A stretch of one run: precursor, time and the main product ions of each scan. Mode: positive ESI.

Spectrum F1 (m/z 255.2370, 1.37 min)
95.0843 ... 19; 101.0584 ... 32; 102.0591 ... 20; 103.0732 ... 100; 111.1140 ... 18; 117.0887 ... 64; 121.0994 ... 43; 125.0936 ... 37
129.0895 ... 34; 135.1161 ... 37; 137.1330 ... 33; 139.1118 ... 52; 151.0392 ... 17; 153.1238 ... 32; 163.1297 ... 27; 163.1467 ... 19
167.1305 ... 21; 171.1372 ... 18; 175.1118 ... 18; 177.1487 ... 17; 181.1527 ... 26; 187.1641 ... 48; 188.1724 ... 18; 201.1810 ... 25
205.1777 ... 20; 206.1801 ... 17; 234.9446 ... 24; 237.2219 ... 18

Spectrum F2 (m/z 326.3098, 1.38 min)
95.0833 ... 5; 97.0662 ... 2; 97.0996 ... 2; 109.1008 ... 3; 117.0908 ... 3; 123.1137 ... 6; 127.1490 ... 2; 137.1334 ... 3
141.1613 ... 3; 145.1190 ... 3; 149.1261 ... 2; 153.1266 ... 2; 163.1443 ... 3; 167.1351 ... 2; 173.1494 ... 2; 187.1685 ... 2
201.1834 ... 3; 215.2017 ... 3; 247.2427 ... 3; 249.2532 ... 2; 265.2476 ... 4; 267.2670 ... 14; 268.2702 ... 4; 285.2767 ... 100
286.2808 ... 20; 303.2868 ... 26; 304.2895 ... 6; 305.2915 ... 2

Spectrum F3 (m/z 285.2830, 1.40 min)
93.0669 ... 27; 95.0852 ... 24; 101.0589 ... 46; 103.0737 ... 100; 109.1010 ... 29; 115.0740 ... 38; 117.0897 ... 53; 121.1002 ... 39
125.0942 ... 61; 131.1054 ... 45; 135.1160 ... 31; 139.1110 ... 27; 141.1621 ... 37; 149.1299 ... 40; 153.1244 ... 31; 159.1388 ... 40
163.1467 ... 29; 167.1393 ... 34; 181.1548 ... 36; 187.1680 ... 39; 195.1733 ... 28; 201.1829 ... 52; 205.1915 ... 36; 215.1972 ... 44
229.2131 ... 42; 243.2286 ... 28; 247.2361 ... 47; 265.2518 ... 27

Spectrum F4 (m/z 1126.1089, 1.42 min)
132.0806 ... 6; 146.0598 ... 26; 147.0578 ... 7; 159.0940 ... 5; 170.0630 ... 9; 188.0692 ... 69; 189.0715 ... 17; 205.0964 ... 100
206.0984 ... 24; 209.0447 ... 6; 384.2012 ... 6; 475.9883 ... 8; 545.8879 ... 7; 572.5534 ... 7; 622.3986 ... 8; 677.9623 ... 5
719.3216 ... 6; 789.5627 ... 6; 867.8775 ... 7; 922.0082 ... 52; 923.0087 ... 16; 924.0203 ... 9; 925.0298 ... 7; 943.9969 ... 9

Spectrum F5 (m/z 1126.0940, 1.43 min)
118.0651 ... 8; 146.0638 ... 11; 159.0934 ... 5; 188.0694 ... 97; 189.0727 ... 19; 205.0948 ... 100; 206.0959 ... 11; 210.1096 ... 7
295.1649 ... 7; 621.2631 ... 7; 646.0907 ... 8; 789.9916 ... 5; 791.0437 ... 6; 853.9993 ... 7; 922.0101 ... 56; 923.0226 ... 10
942.6473 ... 6; 953.5134 ... 7

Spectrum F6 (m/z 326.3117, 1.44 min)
95.0822 ... 1; 103.0729 ... 3; 111.1159 ... 3; 112.1184 ... 2; 117.0915 ... 2; 121.0991 ... 2; 123.1153 ... 5; 125.1324 ... 3
131.1093 ... 1; 137.1333 ... 2; 139.1122 ... 2; 149.1311 ... 2; 151.1454 ... 2; 160.1420 ... 2; 165.1636 ... 3; 187.1673 ... 2
201.1821 ... 3; 215.1964 ... 2; 243.2322 ... 4; 249.2547 ... 3; 265.2536 ... 2; 267.2679 ... 15; 268.2727 ... 3; 285.2775 ... 100
286.2801 ... 22; 287.2841 ... 3; 303.2862 ... 17; 304.2868 ... 4

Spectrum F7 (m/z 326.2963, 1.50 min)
95.0825 ... 2; 101.0613 ... 3; 103.0738 ... 4; 109.0990 ... 2; 113.1301 ... 2; 117.0889 ... 2; 123.1160 ... 3; 125.1305 ... 2
137.1309 ... 5; 139.1086 ... 3; 145.1242 ... 2; 151.1480 ... 2; 153.1270 ... 2; 163.1501 ... 2; 182.1559 ... 2; 195.1767 ... 2
215.1984 ... 3; 243.2322 ... 3; 247.2323 ... 2; 249.2570 ... 2; 265.2517 ... 3; 267.2659 ... 12; 268.2691 ... 4; 285.2773 ... 100
286.2811 ... 18; 287.2830 ... 2; 303.2868 ... 19; 304.2944 ... 5

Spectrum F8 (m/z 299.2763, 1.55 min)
95.0832 ... 3; 97.1015 ... 3; 103.0752 ... 5; 109.1004 ... 3; 111.1167 ... 2; 115.0708 ... 2; 117.0895 ... 5; 123.1175 ... 3
135.1166 ... 2; 137.1323 ... 3; 143.1620 ... 2; 153.1615 ... 2; 165.1684 ... 2; 187.1708 ... 3; 201.1841 ... 2; 207.0517 ... 2
214.0124 ... 2; 219.2115 ... 2; 221.2221 ... 3; 222.2189 ... 2; 238.2176 ... 2; 239.2342 ... 17; 240.2427 ... 6; 257.2454 ... 100
258.2485 ... 25; 275.1319 ... 2; 275.2543 ... 25; 276.2619 ... 4

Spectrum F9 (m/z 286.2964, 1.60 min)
97.1004 ... 41; 103.0733 ... 97; 104.0774 ... 30; 107.0845 ... 37; 109.0999 ... 57; 111.0769 ... 40; 111.1177 ... 43; 117.0889 ... 64
121.0976 ... 53; 123.1148 ... 46; 125.0956 ... 100; 135.1178 ... 47; 139.1107 ... 73; 145.1200 ... 45; 149.1286 ... 66; 153.1268 ... 41
160.1404 ... 37; 163.1462 ... 39; 173.1523 ... 62; 177.1590 ... 35; 187.1685 ... 43; 201.1813 ... 50; 209.1839 ... 34; 215.1995 ... 76
229.2121 ... 54; 243.2285 ... 30; 264.1113 ... 30; 265.2454 ... 30

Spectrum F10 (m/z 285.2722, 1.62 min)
89.0575 ... 3; 97.1015 ... 5; 103.0740 ... 17; 107.0859 ... 4; 109.1004 ... 5; 111.1149 ... 4; 115.0740 ... 4; 117.0896 ... 7
123.1166 ... 4; 125.0948 ... 8; 131.1046 ... 4; 135.1151 ... 8; 145.1207 ... 4; 149.1298 ... 12; 153.1263 ... 5; 159.1354 ... 7
167.1423 ... 4; 173.1524 ... 6; 181.1554 ... 6; 187.1676 ... 6; 201.1845 ... 7; 215.2009 ... 7; 219.1927 ... 7; 229.2148 ... 5
233.2082 ... 5; 247.2385 ... 4; 265.2495 ... 6; 285.2764 ... 100

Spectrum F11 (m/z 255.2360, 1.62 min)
95.0843 ... 25; 101.0579 ... 29; 103.0755 ... 100; 109.0984 ... 43; 111.0815 ... 22; 111.1193 ... 28; 117.0907 ... 40; 123.1197 ... 25
125.0955 ... 45; 135.1151 ... 46; 139.1116 ... 48; 145.1201 ... 36; 153.1242 ... 37; 163.1449 ... 35; 173.1505 ... 44; 177.1301 ... 25
181.1544 ... 22; 184.9408 ... 24; 185.1545 ... 25; 187.1700 ... 30; 195.9102 ... 28; 196.1756 ... 26; 201.1797 ... 54; 215.2036 ... 40
217.0369 ... 26; 219.2103 ... 45; 229.2141 ... 26; 230.7548 ... 25

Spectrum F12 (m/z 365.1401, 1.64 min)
137.0578 ... 89; 220.0842 ... 71; 267.2717 ... 82; 291.8712 ... 71; 322.2554 ... 79; 361.8969 ... 86; 363.2219 ... 100; 363.2572 ... 57

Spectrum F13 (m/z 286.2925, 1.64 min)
89.0624 ... 21; 95.0824 ... 50; 97.0623 ... 38; 97.0991 ... 53; 103.0753 ... 100; 109.0998 ... 45; 111.1178 ... 36; 112.1191 ... 21
117.0900 ... 52; 123.1148 ... 22; 125.0943 ... 45; 135.1115 ... 59; 139.1106 ... 31; 145.1193 ... 36; 153.1280 ... 33; 157.1221 ... 23
159.1362 ... 33; 167.1406 ... 36; 173.1530 ... 32; 174.1475 ... 21; 178.1636 ... 32; 187.1692 ... 37; 215.1967 ... 39; 229.2162 ... 34
233.2067 ... 21; 243.2336 ... 34; 249.2539 ... 21; 265.2574 ... 41

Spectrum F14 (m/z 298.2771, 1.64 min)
95.0856 ... 4; 101.0602 ... 2; 103.0741 ... 3; 109.0990 ... 4; 115.0729 ... 2; 117.0905 ... 5; 123.1156 ... 4; 123.9633 ... 2
125.0938 ... 2; 129.1295 ... 3; 132.1037 ... 2; 137.1264 ... 2; 139.1582 ... 2; 141.1258 ... 2; 163.1449 ... 4; 172.1357 ... 3
201.1834 ... 5; 209.1194 ... 2; 215.1957 ... 4; 221.2222 ... 6; 237.1499 ... 2; 239.2366 ... 13; 257.2458 ... 100; 258.2513 ... 26
259.2531 ... 5; 260.1968 ... 3; 275.2570 ... 18; 276.2588 ... 9

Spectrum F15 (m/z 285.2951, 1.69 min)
97.1001 ... 46; 103.0756 ... 100; 107.0847 ... 31; 109.0991 ... 51; 117.0900 ... 40; 121.1001 ... 36; 125.0942 ... 39; 131.1055 ... 40
135.1152 ... 62; 139.1096 ... 63; 143.1026 ... 23; 145.1222 ... 38; 149.1307 ... 53; 153.1287 ... 31; 159.1369 ... 34; 163.1488 ... 40
167.1425 ... 26; 173.1530 ... 51; 177.1631 ... 37; 181.1590 ... 38; 187.1674 ... 53; 188.1671 ... 39; 191.1799 ... 27; 201.1834 ... 38
209.1912 ... 39; 215.2020 ... 55; 229.2128 ... 87; 247.2393 ... 41

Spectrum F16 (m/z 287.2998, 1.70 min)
95.0899 ... 9; 103.0741 ... 12; 107.0825 ... 7; 112.9966 ... 6; 121.0981 ... 10; 136.1168 ... 9; 137.1393 ... 7; 139.1120 ... 10
143.1047 ... 6; 145.1205 ... 8; 149.1288 ... 8; 157.1197 ... 9; 159.1408 ... 10; 168.1448 ... 9; 173.1535 ... 9; 174.1528 ... 7
188.1670 ... 6; 201.1822 ... 13; 201.2047 ... 6; 215.1986 ... 6; 223.2010 ... 6; 229.2150 ... 9; 243.2270 ... 9; 247.2383 ... 6
248.2405 ... 6; 249.2504 ... 6; 265.2509 ... 16; 285.2754 ... 100

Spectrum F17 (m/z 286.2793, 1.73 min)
95.0862 ... 15; 101.0578 ... 20; 103.0746 ... 36; 107.0847 ... 16; 109.0991 ... 18; 111.0781 ... 19; 117.0891 ... 26; 121.0992 ... 21
125.0951 ... 29; 131.1043 ... 34; 135.1158 ... 31; 139.1110 ... 26; 145.1254 ... 17; 149.1310 ... 27; 159.1382 ... 21; 163.1476 ... 21
167.1414 ... 18; 173.1507 ... 23; 187.1686 ... 35; 191.1760 ... 11; 201.1841 ... 28; 205.1787 ... 13; 215.2004 ... 29; 229.2156 ... 18
243.2306 ... 16; 248.2403 ... 16; 265.2474 ... 20; 286.2819 ... 100

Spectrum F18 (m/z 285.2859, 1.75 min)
95.0858 ... 28; 97.0650 ... 37; 103.0748 ... 100; 107.0843 ... 30; 115.0743 ... 27; 117.0900 ... 69; 121.0994 ... 60; 125.0949 ... 38
131.1058 ... 99; 139.1118 ... 27; 143.1055 ... 41; 145.1182 ... 32; 149.1332 ... 56; 153.1286 ... 34; 159.1362 ... 63; 163.1459 ... 47
167.1396 ... 36; 173.1536 ... 92; 177.1628 ... 66; 181.1599 ... 53; 187.1663 ... 70; 193.1936 ... 30; 195.1720 ... 38; 201.1827 ... 74
215.1987 ... 27; 229.2151 ... 29; 243.2310 ... 34; 283.1517 ... 35

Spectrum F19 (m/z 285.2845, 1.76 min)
95.0856 ... 38; 97.0994 ... 48; 101.0602 ... 37; 103.0742 ... 80; 107.0852 ... 32; 109.0983 ... 40; 110.1046 ... 26; 111.0793 ... 51
115.0733 ... 48; 117.0895 ... 72; 121.0993 ... 47; 123.1145 ... 32; 125.0936 ... 42; 135.1156 ... 100; 139.1102 ... 70; 149.1318 ... 68
153.1258 ... 25; 159.1365 ... 29; 167.1420 ... 30; 173.1506 ... 51; 178.1681 ... 26; 181.1579 ... 35; 201.1832 ... 56; 215.1993 ... 70
229.2156 ... 41; 243.2283 ... 44; 247.2380 ... 37; 265.2509 ... 28

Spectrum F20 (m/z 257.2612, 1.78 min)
89.0597 ... 48; 95.0870 ... 41; 97.0643 ... 44; 97.0995 ... 39; 101.0573 ... 89; 103.0742 ... 89; 107.0838 ... 38; 109.1019 ... 40
117.0900 ... 63; 121.1002 ... 79; 125.0948 ... 100; 131.1077 ... 44; 135.1138 ... 57; 139.1109 ... 66; 140.1168 ... 40; 145.1200 ... 83
149.1300 ... 56; 159.1366 ... 49; 173.1523 ... 61; 177.1646 ... 56; 181.1567 ... 56; 187.1695 ... 74; 195.1699 ... 52; 201.1828 ... 47
215.1964 ... 70; 219.2102 ... 82; 233.2068 ... 46; 237.2214 ... 52

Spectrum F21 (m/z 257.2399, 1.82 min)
97.0981 ... 21; 103.0752 ... 100; 107.0841 ... 19; 109.0999 ... 21; 111.0808 ... 25; 117.0905 ... 50; 121.1008 ... 31; 125.1333 ... 17
126.1009 ... 18; 126.1333 ... 19; 129.0900 ... 30; 131.1047 ... 52; 139.1097 ... 46; 145.1194 ... 23; 149.1339 ... 22; 150.1316 ... 21
157.1172 ... 21; 159.1347 ... 27; 167.1418 ... 21; 173.1528 ... 40; 177.1633 ... 18; 201.1825 ... 33; 205.1765 ... 24; 215.1971 ... 18
219.2081 ... 23; 220.2141 ... 17; 233.2108 ... 17; 237.2204 ... 28

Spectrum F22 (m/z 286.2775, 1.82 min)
93.0682 ... 14; 95.0838 ... 26; 97.0990 ... 19; 101.0586 ... 18; 103.0745 ... 100; 109.1007 ... 15; 111.1165 ... 21; 117.0905 ... 66
125.0945 ... 46; 125.1317 ... 22; 131.1061 ... 14; 135.1169 ... 36; 140.1098 ... 14; 145.1194 ... 19; 149.1314 ... 46; 150.1364 ... 18
153.1260 ... 36; 163.1445 ... 30; 173.1530 ... 27; 181.1563 ... 30; 187.1704 ... 27; 192.1855 ... 19; 195.1745 ... 21; 201.1841 ... 27
215.1975 ... 31; 229.2156 ... 37; 243.2287 ... 16; 286.2807 ... 90

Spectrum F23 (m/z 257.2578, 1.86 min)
89.0606 ... 14; 93.0712 ... 21; 97.1005 ... 16; 101.0590 ... 28; 103.0736 ... 100; 107.0866 ... 14; 109.0976 ... 22; 111.0757 ... 16
111.1154 ... 19; 115.0735 ... 22; 117.0902 ... 33; 123.1169 ... 20; 127.1154 ... 14; 131.1049 ... 21; 135.1158 ... 66; 139.1107 ... 40
140.1179 ... 14; 145.1201 ... 36; 149.1288 ... 30; 159.1340 ... 27; 163.1494 ... 30; 165.1624 ... 24; 168.1422 ... 22; 173.1521 ... 42
174.1528 ... 17; 187.1655 ... 25; 201.1836 ... 36; 223.1742 ... 14

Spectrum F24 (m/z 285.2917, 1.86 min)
95.0805 ... 75; 101.0576 ... 55; 103.0747 ... 85; 104.0775 ... 40; 107.0845 ... 48; 115.0708 ... 54; 125.0924 ... 45; 135.1157 ... 34
139.1105 ... 100; 143.1061 ... 42; 145.1215 ... 74; 149.1312 ... 38; 153.1241 ... 41; 159.1357 ... 54; 163.1449 ... 65; 167.1391 ... 54
177.1660 ... 38; 187.1665 ... 44; 191.1769 ... 39; 195.1716 ... 48; 201.1853 ... 81; 209.1922 ... 34; 215.1980 ... 73; 229.2151 ... 89
243.2320 ... 51; 247.2354 ... 68; 261.2416 ... 44; 265.2507 ... 56

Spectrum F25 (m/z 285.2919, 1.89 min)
95.0837 ... 29; 103.0746 ... 100; 109.0996 ... 57; 111.0816 ... 32; 111.1152 ... 32; 117.0896 ... 75; 118.0911 ... 31; 121.0999 ... 76
123.1153 ... 38; 131.1043 ... 53; 135.1156 ... 80; 139.1099 ... 74; 149.1339 ... 38; 153.1260 ... 29; 163.1453 ... 51; 167.1460 ... 36
173.1576 ... 62; 177.1599 ... 29; 181.1553 ... 29; 187.1666 ... 49; 195.1680 ... 32; 201.1858 ... 74; 215.2020 ... 35; 229.2133 ... 53
243.2300 ... 45; 244.2348 ... 32; 247.2408 ... 33; 265.2531 ... 47

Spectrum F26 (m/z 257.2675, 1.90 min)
89.0585 ... 30; 95.0844 ... 27; 98.0658 ... 34; 101.0633 ... 30; 103.0743 ... 100; 109.1000 ... 46; 117.0903 ... 84; 121.1029 ... 77
123.1163 ... 41; 126.0975 ... 35; 127.1109 ... 27; 135.1160 ... 84; 136.1284 ... 28; 137.1332 ... 32; 145.1184 ... 28; 146.1270 ... 31
149.1313 ... 61; 163.1468 ... 34; 173.1528 ... 81; 177.1590 ... 42; 181.1563 ... 31; 187.1688 ... 58; 195.1709 ... 28; 196.1785 ... 28
198.9086 ... 28; 205.1774 ... 28; 215.2080 ... 51; 220.2126 ... 31

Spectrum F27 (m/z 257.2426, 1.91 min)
101.0773 ... 22; 103.0743 ... 100; 107.0868 ... 23; 109.0997 ... 22; 111.0861 ... 23; 111.1172 ... 23; 113.1319 ... 22; 117.0901 ... 56
125.0927 ... 39; 127.1490 ... 20; 131.1078 ... 73; 135.1169 ... 58; 136.1168 ... 41; 139.1255 ... 22; 145.1210 ... 80; 149.1318 ... 21
159.1360 ... 62; 167.1871 ... 23; 173.1514 ... 29; 177.0974 ... 25; 177.1658 ... 28; 187.1654 ... 21; 195.1773 ... 35; 201.1811 ... 53
207.8908 ... 21; 215.0608 ... 23; 215.1949 ... 27; 219.2064 ... 37

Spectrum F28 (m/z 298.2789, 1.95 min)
98.0675 ... 3; 101.0602 ... 3; 103.0751 ... 6; 109.9654 ... 3; 111.1180 ... 3; 113.1319 ... 3; 121.1024 ... 5; 123.1186 ... 8
124.1184 ... 3; 131.1046 ... 6; 136.1168 ... 3; 137.1305 ... 5; 153.1306 ... 3; 157.1596 ... 3; 169.1631 ... 5; 173.1470 ... 6
174.1659 ... 3; 187.1642 ... 6; 201.1820 ... 6; 215.0263 ... 3; 221.2301 ... 3; 239.2358 ... 16; 254.1424 ... 3; 255.2317 ... 3
257.2464 ... 100; 257.2867 ... 3; 258.2498 ... 26; 275.2541 ... 16

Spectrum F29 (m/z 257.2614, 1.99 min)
101.0616 ... 41; 103.0735 ... 73; 107.0819 ... 34; 111.0787 ... 41; 111.1181 ... 39; 117.0910 ... 42; 122.1034 ... 25; 123.1173 ... 23
125.0942 ... 45; 129.0947 ... 25; 131.1038 ... 56; 135.1155 ... 55; 139.1087 ... 29; 139.9803 ... 25; 145.1197 ... 46; 149.1329 ... 48
153.0297 ... 25; 153.1256 ... 37; 153.1674 ... 28; 163.1457 ... 72; 167.1439 ... 31; 173.1540 ... 100; 187.1665 ... 37; 195.1800 ... 27
201.1842 ... 55; 205.1797 ... 25; 233.2046 ... 35; 238.9567 ... 25

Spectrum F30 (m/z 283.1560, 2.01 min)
95.0839 ... 31; 97.1015 ... 44; 101.0567 ... 47; 103.0742 ... 77; 111.0784 ... 45; 111.1179 ... 36; 115.0743 ... 33; 117.0896 ... 62
121.1025 ... 47; 123.1153 ... 33; 131.1059 ... 28; 135.1165 ... 54; 139.1139 ... 64; 146.1221 ... 45; 149.1284 ... 45; 153.1273 ... 54
154.1335 ... 29; 167.1404 ... 100; 177.1627 ... 55; 181.1548 ... 81; 187.1646 ... 47; 195.1700 ... 56; 215.2010 ... 53; 243.2317 ... 42
247.2395 ... 59; 266.2559 ... 29; 267.2621 ... 31; 283.1523 ... 90

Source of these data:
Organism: Homo sapiens
Mass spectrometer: maXis
Preparation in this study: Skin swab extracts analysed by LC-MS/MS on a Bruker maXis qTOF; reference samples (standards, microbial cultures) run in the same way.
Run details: material: skin swab
Title: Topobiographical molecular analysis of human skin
